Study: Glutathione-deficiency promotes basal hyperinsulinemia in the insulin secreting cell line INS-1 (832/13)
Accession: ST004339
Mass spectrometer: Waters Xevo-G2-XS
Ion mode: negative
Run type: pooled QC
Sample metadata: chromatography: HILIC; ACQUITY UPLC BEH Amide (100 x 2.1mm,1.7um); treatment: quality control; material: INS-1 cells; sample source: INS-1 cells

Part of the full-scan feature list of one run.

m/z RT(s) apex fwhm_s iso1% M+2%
283.263 8 1.4e5 20 - -
387.157 21 2.8e5 2 17 2
398.937 21 7.6e5 1 4 2
239.068 22 2.0e5 1 9 -
489.273 22 1.0e5 2 27 -
346.976 23 2.7e6 2 7 -
368.976 23 2.0e6 2 5 -
280.983 23 8.1e5 1 4 -
349.244 23 9.8e4 2 12 -
421.229 24 5.1e6 2 38 10
307.195 24 3.5e6 2 17 -
187.006 24 2.3e6 2 6 3
351.221 24 2.1e6 2 14 -
321.212 24 8.9e5 1 11 -
421.433 24 5.0e5 2 28 -
422.606 24 1.1e5 1 - -
365.236 24 9.6e4 1 17 -
337.207 24 2.5e6 2 15 -
279.163 24 1.5e6 1 10 -
661.441 24 1.7e5 1 40 10
465.307 24 7.6e6 2 48 12
293.180 24 4.6e6 2 29 -
251.133 24 2.8e6 2 8 3
381.234 24 2.3e6 2 14 -
309.176 24 1.9e6 1 9 -
395.249 24 1.6e6 2 16 -
465.521 24 7.7e5 2 23 -
96.960 24 1.6e5 2 - -
466.706 24 1.6e5 1 - -
296.164 24 1.5e5 1 - -
466.807 24 1.4e5 2 - -
474.290 25 7.1e6 2 18 1
265.149 25 6.0e6 2 28 10
474.510 25 4.7e5 2 - -
463.288 25 4.5e5 2 23 -
367.221 25 3.3e5 1 12 4
435.204 25 1.3e5 2 21 -
473.288 25 1.1e7 2 - -
473.500 25 2.1e6 2 - -
439.271 25 9.0e5 2 18 -
473.783 25 5.1e5 1 - -
457.252 25 4.2e5 2 27 -
474.791 25 3.9e5 2 - -
473.611 25 3.0e5 1 - -
426.968 25 2.8e5 2 5 -
354.205 25 1.8e5 1 - -
425.258 25 1.5e6 1 15 4
474.691 25 2.5e5 2 - -
239.068 25 2.0e5 2 - -
411.242 25 1.9e5 2 16 5
209.084 25 1.1e5 2 9 -
397.226 26 1.4e6 1 12 3
459.232 26 1.0e5 2 24 -
250.144 26 9.0e5 1 - -
383.211 26 6.8e5 1 13 4
483.301 26 4.9e5 2 18 6
339.384 26 1.3e6 2 - -
341.201 26 1.2e6 2 - -
469.284 26 7.6e5 2 17 -
437.222 26 1.1e5 2 17 -
455.267 26 9.8e4 2 19 -
339.206 27 7.8e6 2 - -
340.203 27 3.9e6 2 - -
441.252 27 5.4e5 1 14 4
673.358 27 3.5e5 2 33 13
687.376 27 2.0e5 1 33 13
226.018 27 1.4e5 2 - -
326.191 27 7.2e6 2 - -
325.367 27 4.0e6 2 31 8
327.184 27 3.6e6 2 6 -
325.601 27 8.3e5 2 - -
326.521 27 4.8e5 2 - -
417.210 27 3.6e5 2 18 4
327.514 27 2.5e5 2 - -
427.236 27 2.3e5 1 16 5
527.325 27 2.0e5 2 21 7
489.279 27 1.2e5 2 25 -
328.699 27 1.1e5 2 - -
311.173 27 1.1e7 3 - -
312.174 27 7.4e6 2 - -
311.347 27 3.5e6 2 - -
313.170 27 3.1e6 2 5 -
312.342 27 1.3e6 2 29 -
311.575 27 7.6e5 2 - -
312.501 27 3.6e5 2 - -
659.344 27 3.5e5 2 33 13
513.309 27 3.2e5 2 21 7
314.168 27 1.7e5 2 49 -
481.299 27 1.1e5 3 29 -
325.190 27 1.1e7 3 - -
183.012 27 1.3e6 3 8 3
485.279 27 2.5e5 2 - -
645.325 27 2.5e5 2 33 13
197.027 27 2.1e5 2 9 3
297.158 28 8.7e6 2 - -
298.158 28 3.9e6 2 - -
297.325 28 1.2e6 2 - -
299.153 28 1.2e6 2 7 -
631.312 28 1.4e5 2 31 11
337.185 28 1.4e5 2 13 -
298.473 28 1.3e5 2 - -
471.263 28 1.2e5 2 20 -
557.335 28 1.8e5 2 25 -
571.353 28 1.1e5 1 26 9
1175.779 28 5.9e5 2 68 22
1173.765 28 2.2e5 2 76 -
969.615 28 2.1e5 2 53 27
283.135 28 1.4e5 1 14 -
293.141 28 1.2e5 1 15 -
1189.760 28 1.1e5 2 77 32
915.600 29 1.7e6 1 51 13
913.583 29 5.2e5 1 54 -
309.154 29 2.6e5 2 14 -
529.302 29 1.5e5 2 23 -
937.585 29 1.2e5 2 50 15
251.094 29 1.2e6 2 - -
273.127 29 2.4e5 2 26 -
491.338 29 2.1e5 2 33 14
529.307 29 1.2e5 3 28 -
485.067 29 1.2e6 2 22 9
203.001 29 2.8e5 2 7 4
303.200 29 2.0e5 2 15 -
387.033 29 1.9e5 2 19 9
793.514 29 1.3e5 2 39 -
601.362 29 1.1e5 2 23 9
321.175 30 8.3e6 2 17 7
403.066 30 8.7e5 2 - -
199.170 30 2.5e5 2 10 -
255.232 30 2.4e5 3 - -
305.031 30 2.4e5 2 18 -
321.501 30 1.9e5 1 - -
225.009 30 1.2e5 1 - -
333.228 30 4.5e5 1 20 -
233.153 30 2.1e5 2 - -
875.534 30 1.4e5 3 47 14
165.040 30 1.1e5 2 - -
807.497 30 1.1e5 2 - -
655.423 30 3.9e6 2 36 7
309.039 30 3.4e5 2 15 16
307.159 30 2.5e5 1 13 -
275.168 30 2.2e5 2 - -
655.680 30 1.8e5 1 - -
365.022 30 1.7e5 2 14 -
677.404 30 1.4e5 2 36 9
873.517 30 1.3e5 2 52 -
375.050 30 1.2e5 1 16 -
447.384 30 1.1e5 2 27 -
812.559 30 1.0e5 2 47 -
329.048 31 7.8e6 2 19 8
388.154 31 3.7e6 2 21 -
343.171 31 1.3e6 1 20 2
653.406 31 9.7e5 1 33 -
727.443 31 2.3e5 1 28 -
388.355 31 1.7e5 1 - -
329.379 31 1.6e5 1 - -
564.342 31 1.1e5 2 35 -
786.544 31 1.0e5 2 50 17
390.241 31 6.6e5 2 16 -
221.153 31 2.1e5 2 - -
830.571 31 1.6e5 2 47 15
82.953 31 1.5e5 3 - -
828.556 31 1.3e5 2 45 -
854.569 31 9.7e4 2 48 -
374.247 31 9.4e6 2 37 3
247.042 31 1.4e6 2 - -
223.026 31 1.3e6 2 16 -
420.249 31 3.4e5 2 - -
149.009 31 1.4e5 2 - -
281.250 32 7.1e5 3 15 -
358.238 32 1.6e5 2 - -
355.194 32 1.0e5 2 17 -
284.267 33 3.6e6 2 7 -
281.247 33 6.8e5 3 16 -
341.179 33 3.6e5 3 14 -
301.217 33 2.3e5 1 17 -
367.358 33 1.0e5 2 24 -
255.235 33 1.2e7 2 24 2
283.435 33 7.4e5 2 - -
597.392 33 1.1e5 2 32 -
297.243 33 2.0e6 1 14 -
195.137 33 6.7e5 2 11 -
227.201 33 3.4e5 2 13 -
256.394 33 1.7e5 2 - -
239.128 34 3.5e5 2 12 -
327.165 34 2.8e5 3 15 6
389.236 34 1.3e5 2 - -
199.006 34 2.9e5 2 8 -
615.355 34 2.5e5 1 33 -
661.557 34 9.7e4 2 36 17
659.539 34 3.3e5 1 40 -
207.011 34 5.3e5 1 10 4
472.345 34 3.0e5 2 - -
474.358 34 2.7e5 1 23 6
613.336 34 1.6e5 2 37 -
299.259 35 1.4e6 2 14 -
446.329 35 9.1e5 1 21 5
444.315 35 7.0e5 1 21 -
185.026 35 3.7e5 1 6 3
390.266 35 1.5e6 2 17 4
388.252 35 8.6e5 1 - -
